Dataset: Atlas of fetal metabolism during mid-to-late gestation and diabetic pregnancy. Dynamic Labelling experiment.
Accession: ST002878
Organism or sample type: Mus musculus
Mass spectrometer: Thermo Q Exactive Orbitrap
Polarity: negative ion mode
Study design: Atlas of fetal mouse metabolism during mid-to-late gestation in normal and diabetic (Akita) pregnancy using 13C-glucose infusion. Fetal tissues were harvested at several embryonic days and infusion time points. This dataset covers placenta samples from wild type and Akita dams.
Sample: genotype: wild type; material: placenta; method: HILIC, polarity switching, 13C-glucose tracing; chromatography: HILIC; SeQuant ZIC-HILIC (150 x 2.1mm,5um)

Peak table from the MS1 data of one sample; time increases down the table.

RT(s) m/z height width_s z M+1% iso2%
638 340.9461 1.1e5 20 - - -
638 274.9750 1.0e5 20 - - -
638 230.9850 9.9e4 17 - - -
638 448.9904 9.5e4 13 - - -
638 130.9970 9.0e4 17 - - -
638 332.9589 8.2e4 20 - - -
638 169.0100 8.0e4 17 - - -
638 154.9969 6.2e4 17 - - -
638 354.9408 5.7e4 17 - - -
638 148.9816 5.7e4 17 - - -
638 250.9563 5.5e4 20 - - -
638 470.9721 5.3e4 13 - - -
638 407.0332 5.2e4 13 - - -
638 196.0352 4.9e4 17 - - -
638 380.9387 4.9e4 17 - - -
638 228.9741 4.4e4 17 - - -
638 376.9226 4.2e4 17 - - -
638 86.0313 3.8e4 23 - - -
638 150.9995 3.8e4 13 - - -
638 356.9201 3.5e4 17 - - -
638 424.0875 3.4e4 17 - - -
638 216.0179 3.4e4 13 - - -
638 290.9492 3.2e4 17 - - -
638 446.9100 3.2e4 17 - - -
638 176.0175 2.5e4 13 - - -
638 256.9641 2.3e4 13 - - -
638 424.0251 2.3e4 17 - - -
638 269.2112 1.7e4 99 - - -
638 342.9526 1.6e4 13 - - -
638 114.9566 1.5e4 636 - - -
638 246.9589 1.4e4 13 - - -
638 462.8833 1.4e4 13 - - -
638 197.9564 1.2e4 583 - - -
638 150.0003 1.2e4 184 - - -
638 135.0489 1.1e4 85 - - -
638 105.0541 1.1e4 143 - - -
638 221.0805 8.5e3 123 - - -
641 191.0062 6.6e4 17 - - -
641 402.0089 6.4e4 17 - - -
641 310.9771 4.7e4 17 - - -
641 191.0034 4.5e4 13 - - -
641 503.9565 3.7e4 13 - - -
641 191.0349 3.6e4 13 - - -
641 386.0315 2.2e4 13 - - -
641 232.9869 1.8e4 13 - - -
641 152.9788 1.6e4 13 - - -
641 402.0431 1.5e4 13 - - -
641 144.1014 1.3e4 151 - - -
641 468.8918 1.3e4 17 - - -
641 122.0232 1.2e4 55 - - -
641 96.9911 1.1e4 237 - - -
641 144.0650 9.1e3 64 - - -
645 175.0232 9.2e4 20 - - -
645 157.0126 4.8e4 20 - - -
645 205.0337 3.4e4 16 - - -
645 103.0385 1.5e4 173 - - -
645 155.1061 1.5e4 325 - - -
645 260.1280 1.0e4 151 - - -
645 127.0133 9.7e3 72 - - -
645 280.2634 8.1e3 30 - - -
648 369.5882 1.6e5 17 2 31 -
648 304.0773 1.4e5 17 - - -
648 345.0072 1.2e5 17 - - -
648 360.9691 1.1e5 20 1 13 -
648 341.9972 1.1e5 17 - - -
648 286.0669 8.9e4 17 - - -
648 259.0213 5.0e4 23 - - -
648 762.1658 4.7e4 17 - - -
648 168.9891 2.7e4 20 - - -
648 366.9891 1.7e4 13 - - -
648 220.8984 1.7e4 40 - - -
648 71.0124 1.4e4 117 - - -
648 215.0547 7.9e3 34 - - -
651 260.8912 5.8e4 20 - - -
651 240.8695 4.8e4 20 - - -
651 238.9091 3.8e4 26 - - -
651 326.0592 3.4e4 13 - - -
651 238.8687 3.3e4 47 - - -
651 237.8698 3.1e4 43 - - -
651 234.8709 3.0e4 47 - - -
651 615.0893 2.1e4 17 - - -
651 239.8700 2.0e4 40 - - -
651 242.8717 2.0e4 47 - - -
651 246.0561 1.9e4 58 - - -
651 267.9614 1.6e4 17 - - -
651 363.9793 1.5e4 13 - - -
651 354.8938 1.5e4 13 - - -
651 276.8650 9.1e3 13 - - -
654 264.9509 1.8e5 23 - - -
654 166.9735 4.8e4 27 - - -
654 286.9327 3.5e4 23 - - -
654 132.9218 3.4e4 361 - - -
654 554.0842 2.2e4 13 - - -
654 308.9146 1.8e4 24 - - -
654 330.8962 1.1e4 17 - - -
658 229.9175 8.8e3 24 - - -
661 201.1343 2.0e5 17 1 7 -
661 223.1162 2.0e4 14 - - -
661 386.8452 1.2e4 92 - - -
664 368.9974 3.6e4 20 - - -
